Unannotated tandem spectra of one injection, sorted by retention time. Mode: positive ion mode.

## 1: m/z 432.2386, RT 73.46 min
#mass,relative abundance
249.1122,15.6
267.1227,79.5
281.1022,2.9
369.1696,5.5
387.0885,5.1
387.1762,52.2
387.1955,100.0
418.0869,2.2

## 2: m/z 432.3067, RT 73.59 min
#mass,relative abundance
267.1228,16.0
281.1019,4.6
369.1700,6.0
387.0873,2.8
387.1785,100.0
387.1989,36.8

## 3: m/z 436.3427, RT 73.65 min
#mass,relative abundance
209.1650,23.8
210.1490,19.5
210.1682,8.3
211.1523,6.7
226.1915,50.6
227.1949,21.8
228.1595,4.3
309.2537,2.6
310.2574,2.1
326.2802,3.1
335.2445,4.5
336.2282,100.0
337.2317,70.5
417.3225,30.5
418.3258,31.6
436.3366,10.8

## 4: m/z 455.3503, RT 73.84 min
#mass,relative abundance
209.1649,28.3
210.1490,6.1
210.1682,27.2
211.1522,5.4
211.1715,4.4
226.1914,8.3
227.1948,9.0
327.2839,2.9
336.2282,8.5
337.2315,22.5
338.2343,8.0
418.3256,5.1
419.3295,3.8
435.3334,4.7
436.3365,100.0
437.3392,95.4
455.3495,29.6

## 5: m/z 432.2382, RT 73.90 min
#mass,relative abundance
267.1228,75.4
268.1262,100.0
370.1731,16.4
387.1787,8.3
388.1827,98.3

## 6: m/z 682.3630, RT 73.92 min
#mass,relative abundance
337.2318,2.2
435.3333,2.3
436.3367,6.8
437.3396,6.9
581.2433,6.1
637.3058,100.0
645.4966,2.5
663.5078,69.2
664.5103,14.2

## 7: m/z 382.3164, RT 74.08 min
#mass,relative abundance
103.0754,100.0
175.1329,33.0
337.2107,10.2
337.2588,9.4
350.0660,16.1
354.2408,2.3
364.0817,10.2

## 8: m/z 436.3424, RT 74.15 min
#mass,relative abundance
182.1540,2.8
209.1650,25.2
210.1490,20.4
210.1682,9.8
211.1523,8.7
226.1914,55.1
227.1948,26.1
228.1597,4.6
309.2537,2.9
326.2802,3.6
335.2444,6.0
336.2281,100.0
337.2316,83.3
417.3225,27.3
418.3258,37.7
436.3365,8.2

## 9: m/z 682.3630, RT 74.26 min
#mass,relative abundance
210.1692,2.0
436.3380,5.0
437.3403,6.9
438.3436,5.4
637.3073,3.7
638.3107,55.5
646.4993,2.6
662.5055,4.7
663.5058,2.6
664.5118,100.0
665.5154,12.3

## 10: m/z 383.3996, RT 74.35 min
#mass,relative abundance
103.0754,5.6
118.0133,3.0
143.0397,3.1
210.1489,7.7
217.8553,3.0
242.1749,28.0
243.0639,100.0
256.2022,10.7
258.8401,2.9
268.1204,2.8
287.9761,3.2
309.9414,3.0
320.2015,3.2
337.1889,4.2
338.3064,11.0
351.0697,4.0
354.2392,5.6
356.0556,20.1
365.3195,5.8
366.0579,3.8
366.2023,5.9
374.2914,8.4

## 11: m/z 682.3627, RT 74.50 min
#mass,relative abundance
435.3336,2.1
436.3370,5.3
437.3398,5.8
581.2436,7.0
637.3060,100.0
638.3102,4.0
663.5080,47.7
664.5106,9.9

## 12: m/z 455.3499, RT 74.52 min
#mass,relative abundance
209.1650,25.5
210.1489,4.8
210.1683,23.3
211.1523,4.3
226.1914,5.9
227.1949,6.5
327.2838,2.5
336.2283,7.1
337.2317,20.7
338.2343,4.4
418.3259,6.1
435.3331,2.9
436.3366,100.0
437.3393,45.3
455.3499,37.5

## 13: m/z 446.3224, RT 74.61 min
#mass,relative abundance
165.0311,2.4
241.0624,2.4
297.1250,10.9
335.0808,4.9
353.1877,94.7
391.1436,100.0

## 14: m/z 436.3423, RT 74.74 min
#mass,relative abundance
182.1540,2.1
209.1650,22.6
210.1489,16.6
210.1681,5.9
211.1522,3.9
226.1914,50.0
227.1949,12.5
228.1594,4.2
309.2536,2.5
326.2805,2.8
335.2442,5.1
336.2281,100.0
337.2315,44.7
417.3224,32.4
418.3257,21.0
436.3364,15.2

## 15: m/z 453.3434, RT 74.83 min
#mass,relative abundance
209.1664,19.5
210.1504,5.5
226.1930,8.9
326.2826,2.2
336.2305,18.2
343.3092,2.6
417.3258,3.9
435.3362,100.0
436.3396,22.6
453.3467,51.2

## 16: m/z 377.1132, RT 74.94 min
#mass,relative abundance
303.0395,2.1
321.0507,12.1
331.0714,16.5
349.0819,100.0
377.1133,33.8

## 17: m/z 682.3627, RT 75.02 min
#mass,relative abundance
435.3332,2.9
436.3367,6.4
437.3396,7.0
581.2432,6.0
637.3055,100.0
645.4966,2.3
663.5074,57.7
664.5101,12.4

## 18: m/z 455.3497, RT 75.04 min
#mass,relative abundance
209.1650,25.8
210.1490,4.9
210.1683,28.4
211.1522,5.0
211.1720,3.4
226.1914,7.8
227.1950,8.3
327.2839,2.7
336.2284,7.2
337.2317,21.3
338.2344,8.1
418.3262,7.4
419.3297,3.1
435.3337,4.8
436.3367,100.0
437.3394,77.9
455.3498,30.4

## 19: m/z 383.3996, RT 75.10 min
#mass,relative abundance
210.1490,3.4
242.1751,14.7
243.0640,100.0
256.2018,6.4
337.1890,6.2
338.2016,2.9
338.3043,2.8
351.0701,4.5
354.2382,3.0
355.0701,2.9
356.0556,9.1
365.0862,2.6
365.3203,7.8
366.0608,2.8
374.2896,2.0
374.7911,2.0

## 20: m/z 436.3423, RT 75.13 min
#mass,relative abundance
183.1573,3.4
209.1649,19.8
210.1490,14.6
210.1682,23.0
211.1521,17.4
211.1718,5.3
226.1914,40.4
227.1949,46.4
228.1981,18.4
229.1624,5.3
234.8211,2.8
327.2853,4.1
336.2277,25.4
337.2314,100.0
338.2343,98.8
357.8744,4.7
363.6875,2.9
371.6647,2.8
418.3260,31.4
419.3286,45.7
420.0978,3.8
436.3375,16.2

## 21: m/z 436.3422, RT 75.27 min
#mass,relative abundance
182.1540,2.3
209.1649,22.1
210.1489,16.3
210.1683,4.7
211.1522,3.6
226.1913,49.5
227.1948,11.6
228.1592,4.6
309.2537,2.9
326.2803,3.1
335.2440,5.3
336.2280,100.0
337.2315,37.9
417.3224,32.5
418.3257,18.9
436.3363,16.0

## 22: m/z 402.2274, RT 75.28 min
#mass,relative abundance
237.1124,27.2
238.1156,35.0
338.2162,3.2
339.2185,13.6
358.0562,5.1
358.1731,7.2
358.2242,3.1
369.2393,7.3
370.2419,8.3
371.2445,100.0
385.0817,5.1
385.2607,4.4

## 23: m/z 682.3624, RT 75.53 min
#mass,relative abundance
436.3369,4.3
437.3395,7.8
438.3416,5.6
565.4049,2.0
637.3059,5.9
638.3089,58.6
646.4966,2.1
662.5045,5.6
664.5099,100.0
665.5139,12.9

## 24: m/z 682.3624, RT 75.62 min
#mass,relative abundance
337.2319,2.3
435.3333,2.7
436.3367,6.2
437.3396,7.6
581.2429,5.4
637.3055,100.0
663.5075,64.9
664.5099,13.4

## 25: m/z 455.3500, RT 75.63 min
#mass,relative abundance
209.1649,25.4
210.1488,5.7
210.1682,25.4
211.1522,5.0
211.1718,2.7
226.1913,7.4
227.1949,6.2
327.2839,2.4
336.2282,7.3
337.2316,20.8
338.2339,4.9
418.3258,6.4
419.3288,2.1
435.3331,3.1
436.3365,100.0
437.3391,53.0
455.3496,37.6

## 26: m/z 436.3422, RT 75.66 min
#mass,relative abundance
209.1649,17.1
210.1488,8.7
210.1685,17.1
211.1522,13.4
212.1574,3.4
226.1915,38.4
227.1949,41.5
228.1591,3.6
228.1981,10.8
326.2990,3.0
327.2858,2.8
336.2283,31.0
337.2318,100.0
338.2345,70.2
357.8768,3.9
405.2000,3.4
410.0782,2.8
417.3227,3.0
418.3260,36.2
419.0859,5.3
419.3292,38.4
436.3367,15.2

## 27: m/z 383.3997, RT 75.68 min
#mass,relative abundance
197.0596,6.8
210.1488,2.4
213.0546,6.5
242.1751,12.7
243.0639,100.0
256.2017,7.1
337.1896,6.0
338.2017,3.9
351.0690,5.1
354.2386,5.1
355.0542,2.8
356.0554,11.0
365.3205,9.3
366.0582,2.2
366.2037,2.1
374.2898,2.5

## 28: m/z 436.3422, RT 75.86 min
#mass,relative abundance
209.1649,21.7
210.1488,16.3
210.1682,4.6
211.1521,3.7
226.1913,51.5
227.1947,13.6
228.1593,3.7
309.2535,2.8
326.2804,2.8
335.2440,4.6
336.2280,100.0
337.2315,43.1
417.3223,32.9
418.3255,18.0
436.3363,12.2

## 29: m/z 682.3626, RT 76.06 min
#mass,relative abundance
436.3358,4.6
437.3405,7.3
438.3426,6.5
582.2458,2.5
637.3047,6.2
638.3096,89.6
646.5000,2.2
662.5048,5.2
664.5106,100.0
665.5134,13.3

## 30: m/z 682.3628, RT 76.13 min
#mass,relative abundance
435.3336,2.4
436.3367,6.0
437.3397,6.7
581.2432,5.2
637.3058,100.0
645.4963,2.2
663.5079,63.5
664.5105,12.5

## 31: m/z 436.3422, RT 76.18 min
#mass,relative abundance
209.1649,20.8
210.1487,12.9
210.1682,19.8
211.1524,14.5
211.1717,3.5
212.1550,3.6
226.1915,33.6
227.1948,41.2
228.1982,8.3
229.1637,3.2
327.2835,5.3
335.2442,4.5
336.2281,28.0
337.2316,100.0
338.2343,79.8
354.2380,3.5
417.3202,3.1
418.3257,33.4
419.0447,5.1
419.0848,7.4
419.3288,48.2
436.3365,17.7

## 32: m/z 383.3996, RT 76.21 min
#mass,relative abundance
197.0598,4.0
210.1490,2.1
213.0547,6.0
242.1752,10.7
243.0639,100.0
256.2019,4.1
337.1894,4.9
338.2011,11.3
351.0682,2.9
354.2389,2.3
356.0550,5.9
356.2103,2.0
365.3188,3.9
374.2912,2.3

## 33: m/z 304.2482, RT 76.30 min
#mass,relative abundance
175.0028,7.7
204.0444,46.5
205.0479,4.2
212.2374,21.5
220.0393,66.2
221.0426,9.9
232.0393,100.0
233.0427,18.3
248.0344,33.6
249.0375,6.5
275.0454,5.8
276.0291,96.1
276.0491,18.3
277.0328,9.9
294.0392,4.7

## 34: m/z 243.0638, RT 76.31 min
#mass,relative abundance
154.0036,3.6
169.0271,38.9
187.0377,100.0
193.1387,6.3
197.0332,36.1
197.0584,75.6
198.1490,2.5
215.0690,9.9
225.0646,97.2
225.1595,4.9
225.9783,2.6
226.1439,9.8

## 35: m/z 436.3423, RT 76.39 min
#mass,relative abundance
209.1649,24.2
210.1489,16.1
210.1682,5.7
211.1522,3.2
226.1914,49.8
227.1948,12.1
228.1593,3.8
309.2534,2.3
326.2804,2.5
335.2442,5.1
336.2281,100.0
337.2316,44.0
417.3225,33.0
418.3257,19.8
436.3364,13.5

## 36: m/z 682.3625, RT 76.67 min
#mass,relative abundance
337.2301,2.2
435.3326,2.1
436.3371,5.7
437.3394,7.3
438.3436,5.1
565.4036,2.1
637.3040,3.6
638.3089,70.9
646.5013,2.0
662.5040,5.0
664.5099,100.0
665.5131,11.8

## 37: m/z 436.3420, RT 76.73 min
#mass,relative abundance
209.1650,17.3
210.1488,12.2
210.1682,15.3
211.1523,12.9
212.1551,2.8
226.1914,31.2
227.1948,35.5
228.1981,9.9
310.2573,3.7
327.2840,4.4
336.2281,25.1
337.2317,100.0
338.2342,50.1
418.3260,35.6
419.0422,5.3
419.3289,27.7
436.3361,11.8

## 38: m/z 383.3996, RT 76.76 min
#mass,relative abundance
122.0365,2.1
198.1676,2.2
210.1494,4.6
242.1749,18.4
243.0639,100.0
256.2014,4.3
275.0055,2.1
275.1336,2.2
285.2548,2.1
327.1413,6.6
337.1904,6.0
338.2011,25.1
351.0675,3.5
354.2392,3.6
355.0734,2.7
356.0552,10.9
356.2116,7.1
365.0142,2.6
365.3207,12.8
365.9985,51.9
366.0627,4.1
374.2911,3.1

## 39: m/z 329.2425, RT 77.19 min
#mass,relative abundance
99.1382,0.7
114.0911,1.9
132.0455,0.6
187.1116,1.2
198.1489,14.1
241.1552,1.2
242.1387,4.8
252.9974,1.0
260.9272,11.2
261.8317,0.8
267.1790,0.7
268.2591,0.7
276.1770,0.7
288.8599,3.8
289.2375,0.6
299.0685,0.6
301.0862,1.1
310.8819,2.1
311.0820,1.0
311.1571,1.1
311.2330,2.4
329.2428,100.0

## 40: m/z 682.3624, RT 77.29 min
#mass,relative abundance
436.3373,5.9
437.3406,7.7
438.3419,5.4
565.4055,2.7
582.2469,2.4
637.3062,3.9
638.3096,47.6
639.0724,2.2
646.5059,2.3
662.5035,6.1
663.5047,2.6
664.5107,100.0
665.5145,14.3

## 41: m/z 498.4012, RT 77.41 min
#mass,relative abundance
317.3206,4.6
336.2256,5.9
390.0604,49.3
391.0652,7.1
391.7460,6.2
427.2846,30.3
430.1586,14.5
430.3013,15.1
430.8694,31.7
431.1712,100.0
435.3137,8.1
438.4325,9.0
442.2219,13.2
453.0710,23.9
453.3434,24.9
454.0291,31.0
455.0317,5.1
463.2162,6.4
472.0597,17.9
480.1185,28.0
481.1261,6.1
481.3411,16.5

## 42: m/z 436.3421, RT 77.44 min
#mass,relative abundance
209.1647,22.8
210.1488,16.2
210.1681,5.7
211.1520,5.1
226.1912,49.7
227.1946,14.6
228.1593,4.9
300.1989,2.6
309.2531,2.4
326.2798,3.0
335.2442,4.1
336.2278,100.0
337.2313,50.9
368.1866,4.0
391.0617,2.7
417.1061,2.4
417.3221,31.9
418.1087,5.7
418.3254,21.1

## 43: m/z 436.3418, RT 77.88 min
#mass,relative abundance
226.1916,3.4
227.1950,3.3
301.2117,41.0
336.2285,3.7
337.2320,11.0
369.1992,100.0
369.2352,4.3
418.3261,4.7

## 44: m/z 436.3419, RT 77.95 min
#mass,relative abundance
182.1541,2.6
209.1651,22.6
210.1491,18.3
210.1684,8.3
211.1523,4.6
226.1916,50.8
227.1951,17.9
228.1597,4.8
309.2536,2.2
326.2808,3.2
335.2444,5.7
336.2284,100.0
337.2319,61.4
391.0623,2.3
417.3227,31.3
418.1094,7.3
418.3260,27.2
436.3359,8.0

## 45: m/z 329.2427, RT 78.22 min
#mass,relative abundance
87.0869,1.1
94.1025,1.3
110.0728,1.2
112.8532,1.0
144.1837,1.1
186.0006,1.2
187.9665,1.4
192.1212,1.1
198.1490,6.7
203.1973,1.0
214.1411,1.0
215.8532,1.0
226.1265,1.1
246.1070,1.1
257.9552,1.1
260.8695,1.4
260.9271,27.2
260.9785,3.3
280.8750,1.1
288.8602,17.8
304.9680,1.0
329.2428,100.0

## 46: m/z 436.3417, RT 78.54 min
#mass,relative abundance
209.1650,23.9
210.1491,19.5
210.1683,8.4
211.1523,6.8
226.1915,52.4
227.1949,18.2
228.1597,3.7
309.2542,2.1
310.2570,2.2
326.2808,3.2
335.2445,5.1
336.2283,100.0
337.2317,71.9
391.0621,3.8
391.3422,11.4
417.3225,30.0
418.1095,8.8
418.3260,30.6
436.3362,4.9

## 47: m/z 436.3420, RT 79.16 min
#mass,relative abundance
182.1539,2.6
209.1649,26.4
210.1489,18.6
210.1683,7.6
211.1521,5.4
226.1914,55.6
227.1948,19.9
228.1593,4.1
309.2542,2.8
325.2964,2.2
326.2806,3.1
335.2440,4.5
336.2281,100.0
337.2316,72.6
391.0618,5.0
417.3224,30.8
418.1091,9.7
418.3256,33.3
436.3362,5.6

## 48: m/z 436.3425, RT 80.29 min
#mass,relative abundance
182.1547,2.4
209.1650,17.9
210.1490,15.3
210.1682,12.2
211.1523,8.7
226.1914,37.1
227.1949,26.4
228.1591,2.9
229.1635,2.5
326.2803,4.1
335.2437,2.4
336.2282,56.1
337.2317,100.0
391.0624,4.6
417.3223,9.8
418.1088,12.7
418.3257,44.8

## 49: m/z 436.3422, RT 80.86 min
#mass,relative abundance
182.1536,2.4
209.1649,22.2
210.1489,17.7
210.1681,11.0
211.1524,6.6
226.1914,44.8
227.1949,26.7
228.1596,3.9
310.2579,2.4
326.2802,4.0
335.2426,3.6
336.2281,69.0
337.2317,100.0
375.8358,2.7
417.3224,14.7
418.1099,3.6
418.3258,42.4

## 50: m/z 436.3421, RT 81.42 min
#mass,relative abundance
182.1541,3.5
209.1650,18.4
210.1488,16.6
210.1681,14.5
211.1524,6.9
226.1914,38.9
227.1949,30.9
228.1590,3.7
229.1620,2.2
326.2822,2.5
336.2282,59.8
337.2316,100.0
375.8355,3.1
389.8534,2.8
391.2833,4.8
392.8398,2.7
417.3222,11.8
418.3256,38.9

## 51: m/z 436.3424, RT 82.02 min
#mass,relative abundance
182.2055,2.6
209.1651,13.8
210.1490,14.4
210.1684,13.5
211.1520,10.9
226.1915,29.8
227.1949,29.3
231.8899,2.7
336.2278,37.9
337.2316,100.0
338.8257,2.8
363.6987,2.5
369.1903,2.4
375.8366,8.3
391.2842,31.8
393.8034,2.7
408.1172,2.9
417.3214,7.1
418.3259,47.1

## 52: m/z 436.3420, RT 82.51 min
#mass,relative abundance
120.0233,6.1
159.1444,4.6
207.7812,4.6
209.1650,14.9
210.1490,13.7
210.1677,8.4
211.1526,6.1
226.1913,33.4
227.1948,31.9
254.0921,4.7
271.9818,4.8
298.3431,5.0
306.7253,4.9
324.9133,6.8
336.2283,54.5
337.2315,100.0
337.9731,8.9
372.2122,4.6
375.8366,8.0
389.8518,10.7
391.2841,64.8
418.3260,46.5

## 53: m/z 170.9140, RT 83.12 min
#mass,relative abundance
96.9582,5.6
104.9657,5.4
119.9741,7.7
120.0234,10.2
121.0401,7.1
123.8694,5.7
136.0055,8.8
138.1799,6.9
143.0698,6.2
152.9037,10.0
155.9990,8.8
165.9474,5.8
166.9519,6.4
170.9141,100.0

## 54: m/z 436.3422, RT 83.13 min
#mass,relative abundance
180.8109,6.0
209.1652,14.9
210.1488,14.5
210.1674,11.7
211.1524,9.1
226.1916,40.0
226.8731,5.7
227.1949,29.2
250.7304,6.3
312.1107,5.9
322.9152,9.5
324.7304,7.0
336.2279,36.7
337.2321,100.0
337.9715,9.7
365.7926,6.2
375.8375,14.1
391.2842,69.1
398.8669,5.6
417.3246,8.3
418.3259,37.7
433.9740,7.0

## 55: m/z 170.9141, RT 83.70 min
#mass,relative abundance
51.0607,5.2
59.9685,5.0
62.9580,4.9
120.0234,14.2
120.8320,5.9
122.9536,5.2
125.8863,5.9
140.9601,6.1
142.1491,5.8
152.9032,15.6
155.9988,7.9
159.1210,5.7
160.8716,6.5
170.9140,100.0

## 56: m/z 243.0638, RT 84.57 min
#mass,relative abundance
154.0033,3.6
169.0271,33.5
181.9300,30.2
187.0376,93.8
193.1384,3.1
196.9535,100.0
197.0331,29.9
197.0583,65.6
197.9020,2.2
197.9614,11.5
198.9693,9.8
214.9641,18.0
215.0692,9.4
224.9934,14.8
225.0645,88.5
225.1596,2.4
225.9774,22.0
226.1437,5.6
227.9355,28.6
238.9730,5.2

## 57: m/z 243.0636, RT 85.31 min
#mass,relative abundance
169.0270,30.1
181.9302,26.7
187.0377,68.3
193.1382,2.8
196.9535,100.0
197.0331,26.0
197.0583,49.7
197.9007,2.4
197.9613,14.8
198.9691,10.9
201.9573,2.4
214.9262,2.9
214.9642,16.0
215.0687,8.1
224.9935,14.2
225.0645,70.8
225.1599,2.8
225.9775,24.1
226.1440,6.3
227.9356,29.4
238.9734,4.2
240.9874,2.8

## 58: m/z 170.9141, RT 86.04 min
#mass,relative abundance
52.0243,7.3
59.9189,6.1
69.9609,6.7
69.9642,7.7
80.0367,5.5
83.0158,7.4
100.9419,5.8
117.9953,8.4
120.0237,7.0
124.1626,6.8
129.8922,6.8
137.0870,6.6
141.9794,7.2
152.9035,14.4
170.9141,100.0

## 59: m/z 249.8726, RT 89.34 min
#mass,relative abundance
55.9071,3.8
58.0158,3.4
61.0670,3.2
61.9585,3.7
66.8967,3.4
74.9381,3.5
75.9517,3.8
89.8672,4.3
93.9964,4.0
111.8569,4.1
119.9789,3.9
120.0236,34.7
145.1518,3.8
231.8620,55.8
231.9470,5.6
232.8700,16.1
236.2902,4.2
249.8726,100.0

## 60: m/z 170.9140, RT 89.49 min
#mass,relative abundance
88.0337,2.8
89.9954,3.2
110.9902,3.3
120.0236,22.9
126.9058,3.0
129.8850,3.8
152.9033,15.0
154.0496,3.1
166.1901,3.0
167.1662,3.8
170.9141,100.0

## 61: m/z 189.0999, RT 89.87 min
#mass,relative abundance
52.9576,3.5
63.0782,3.6
75.0120,4.1
76.9511,3.4
81.9237,3.4
93.0941,4.2
100.1035,3.6
114.8412,3.8
114.9918,5.1
120.0237,13.0
123.8714,3.8
127.9633,9.0
133.0997,4.4
142.9866,10.0
145.0423,100.0
148.9091,5.3
155.0237,4.1
161.1325,7.2
166.7928,3.9
167.8946,3.6

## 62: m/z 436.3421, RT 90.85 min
#mass,relative abundance
120.0237,12.3
157.8581,6.1
262.7355,5.9
265.7347,5.5
322.9163,16.8
324.9138,16.7
336.9322,5.9
337.2310,18.7
337.9729,27.9
338.8906,5.5
355.1637,5.9
389.3981,5.7
391.2843,100.0
418.3263,6.8
418.7736,7.2
434.7798,6.0

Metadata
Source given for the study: environmental samples
Mass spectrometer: LTQ Orbitrap Velos Pro
This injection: time: day 21; health: hydraulic fracturing unimpacted; setting: East Elk stream; microcosm type: abiotic; material: stream water; treatment: DBNPA biocide
Project: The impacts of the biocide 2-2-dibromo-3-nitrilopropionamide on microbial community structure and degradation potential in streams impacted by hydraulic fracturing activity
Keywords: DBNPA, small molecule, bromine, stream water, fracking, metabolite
